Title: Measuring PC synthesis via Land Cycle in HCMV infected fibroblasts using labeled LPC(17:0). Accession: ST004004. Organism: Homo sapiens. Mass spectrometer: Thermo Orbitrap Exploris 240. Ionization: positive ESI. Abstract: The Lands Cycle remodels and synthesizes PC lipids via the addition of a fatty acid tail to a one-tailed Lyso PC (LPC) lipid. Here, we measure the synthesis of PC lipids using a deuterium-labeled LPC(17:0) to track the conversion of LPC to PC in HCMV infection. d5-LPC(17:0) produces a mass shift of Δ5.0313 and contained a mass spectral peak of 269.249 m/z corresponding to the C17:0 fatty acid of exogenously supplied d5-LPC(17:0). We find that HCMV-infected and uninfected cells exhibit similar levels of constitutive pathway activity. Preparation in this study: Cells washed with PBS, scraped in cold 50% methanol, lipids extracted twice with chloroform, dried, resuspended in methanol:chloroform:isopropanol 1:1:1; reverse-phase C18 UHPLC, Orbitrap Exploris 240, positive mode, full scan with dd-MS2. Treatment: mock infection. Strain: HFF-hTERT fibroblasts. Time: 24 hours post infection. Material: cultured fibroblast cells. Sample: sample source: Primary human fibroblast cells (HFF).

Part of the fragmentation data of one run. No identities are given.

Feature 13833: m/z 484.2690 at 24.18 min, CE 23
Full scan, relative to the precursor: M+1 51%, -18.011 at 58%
mz,intensity
62.9173,505
113.9056,614
140.9075,668
143.9233,647
457.6747,719
478.1932,752
484.2745,999

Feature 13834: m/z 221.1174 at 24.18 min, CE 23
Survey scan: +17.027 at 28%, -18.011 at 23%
mz,intensity
90.9767,470
182.1638,61
203.0707,52
221.1172,999

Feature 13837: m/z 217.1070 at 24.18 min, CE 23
mz,intensity
64.0452,182
103.9126,153
155.0705,231
173.0806,220
174.8119,163
217.1061,999

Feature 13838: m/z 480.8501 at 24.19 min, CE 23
mz,intensity
55.0134,712
73.9401,550
139.9386,609
282.9047,999
293.1747,655
296.3194,681
324.8070,773
423.4746,775
427.1378,629

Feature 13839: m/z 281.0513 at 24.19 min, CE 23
mz,intensity
81.0413,346
117.8765,328
148.9748,460
281.0506,999

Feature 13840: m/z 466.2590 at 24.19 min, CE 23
mz,intensity
57.0106,698
105.8600,893
122.1550,757
151.9899,750
229.9942,999
243.7449,825

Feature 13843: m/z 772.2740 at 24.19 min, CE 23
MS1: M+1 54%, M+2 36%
mz,intensity
80.9479,755
153.1416,521
173.1004,537
178.7816,611
197.7904,545
221.0840,999
237.7793,569
239.0957,950
272.8894,595
353.9317,616
369.1227,625
401.6850,569
427.4984,629
458.7074,558
470.5495,713

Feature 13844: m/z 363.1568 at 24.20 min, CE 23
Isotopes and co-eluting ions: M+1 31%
mz,intensity
55.3123,144
59.5561,167
62.1345,192
68.5977,157
70.7892,144
71.5480,180
85.6083,164
86.1231,177
166.5655,185
233.0546,398
363.1553,999

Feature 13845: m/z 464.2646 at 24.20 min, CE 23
mz,intensity
107.8683,800
115.9725,820
135.9665,817
355.0719,999
370.1242,850

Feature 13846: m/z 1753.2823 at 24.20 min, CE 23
mz,intensity
191.6454,946
205.4346,770
366.3065,785
661.9476,767
764.0767,999
1275.3444,810

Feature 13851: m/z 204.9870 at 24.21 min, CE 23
mz,intensity
59.0156,109
61.0379,102
88.9781,106
104.0929,94
150.9590,92
204.9868,999

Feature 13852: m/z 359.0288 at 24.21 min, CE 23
mz,intensity
75.0565,698
108.9980,999
124.0945,639
140.9985,755
141.0955,679
157.9196,691
168.0575,666
337.0995,701
359.0316,799

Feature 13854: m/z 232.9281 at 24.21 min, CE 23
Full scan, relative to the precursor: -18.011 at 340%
mz,intensity
142.2825,999
230.7012,987

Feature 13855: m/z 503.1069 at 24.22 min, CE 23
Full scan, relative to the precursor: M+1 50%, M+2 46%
mz,intensity
65.0368,184
167.0553,374
239.0952,224
259.1278,210
281.0508,186
299.0612,999
415.0364,582
418.7147,173
465.7647,167
503.1065,344

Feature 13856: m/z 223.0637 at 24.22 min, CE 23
mz,intensity
53.0313,106
85.8730,119
102.8739,96
113.0738,99
199.8327,108
223.0637,999

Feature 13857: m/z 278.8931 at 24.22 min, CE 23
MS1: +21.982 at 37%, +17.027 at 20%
mz,intensity
51.0232,999
76.9330,933
227.1559,937

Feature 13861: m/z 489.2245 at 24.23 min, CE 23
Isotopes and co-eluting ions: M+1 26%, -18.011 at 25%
mz,intensity
113.0318,66
277.2736,74
295.9640,67
364.2116,66
374.9711,71
469.5488,73
489.2252,999

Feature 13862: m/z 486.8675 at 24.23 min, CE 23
mz,intensity
57.0402,859
113.9954,964
177.2226,999
230.0286,978

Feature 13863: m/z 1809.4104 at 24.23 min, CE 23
mz,intensity
161.6534,952
161.8680,808
183.3960,777
196.0154,801
220.5220,833
224.2092,944
408.9023,887
453.6301,895
510.0676,918
593.1417,844
847.2367,954
923.2974,999

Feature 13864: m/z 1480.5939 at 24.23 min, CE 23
mz,intensity
156.6524,897
175.6376,999
270.5867,913
284.3714,962
398.7682,773
468.5956,897
1054.3267,974
1291.1364,948

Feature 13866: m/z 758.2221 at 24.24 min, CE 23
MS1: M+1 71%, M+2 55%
mz,intensity
107.9668,51
149.0445,76
167.0556,82
221.0851,126
225.0430,81
239.0946,177
281.0506,256
295.1032,56
299.0618,999
313.1142,61
330.8487,33
355.0699,326
359.0284,339
415.0358,348
429.0885,629
430.0903,42
462.3770,38
465.2883,32
503.1072,439
514.4285,32
758.2277,79

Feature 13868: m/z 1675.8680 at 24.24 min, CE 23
mz,intensity
158.0735,894
171.0620,809
200.9213,732
236.7862,999
382.7214,929
672.7709,919
735.0153,942

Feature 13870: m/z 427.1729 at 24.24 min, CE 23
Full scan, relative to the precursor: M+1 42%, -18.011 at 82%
mz,intensity
67.9812,181
78.0621,169
90.9772,157
198.1092,163
199.9411,164
282.1580,172
427.1726,999

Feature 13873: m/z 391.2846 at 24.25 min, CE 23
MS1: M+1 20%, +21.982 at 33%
mz,intensity
66.8314,899
81.2063,846
83.1124,906
87.4437,943
97.4314,830
105.1052,920
114.0539,828
174.3044,888
242.5977,999

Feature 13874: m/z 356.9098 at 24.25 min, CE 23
mz,intensity
63.0244,817
76.0364,894
89.0529,950
139.8415,842
191.0802,907
274.7613,999
287.0063,940
350.1446,875

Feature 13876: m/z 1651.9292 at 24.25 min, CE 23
mz,intensity
150.3721,805
162.5587,698
195.0453,752
240.8285,741
250.5406,786
275.9054,999
284.9503,744
287.7891,685
476.9950,677
676.3499,791
1113.2040,928

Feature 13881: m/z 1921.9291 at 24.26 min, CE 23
mz,intensity
156.4796,799
204.7574,892
391.3203,804
499.1609,838
692.2561,885
928.4574,999
1215.0374,826

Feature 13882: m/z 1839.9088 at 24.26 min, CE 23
mz,intensity
152.2333,800
157.0621,815
265.3359,786
309.4869,834
367.1055,870
476.8391,862
560.2446,999
583.5206,868

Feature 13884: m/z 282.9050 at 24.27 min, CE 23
mz,intensity
51.9383,999
172.9997,800
195.1676,974
221.1096,922
232.9288,941

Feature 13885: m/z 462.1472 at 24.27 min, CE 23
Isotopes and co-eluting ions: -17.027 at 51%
mz,intensity
79.9123,780
130.9769,883
256.0484,800
269.7276,847
311.1346,999
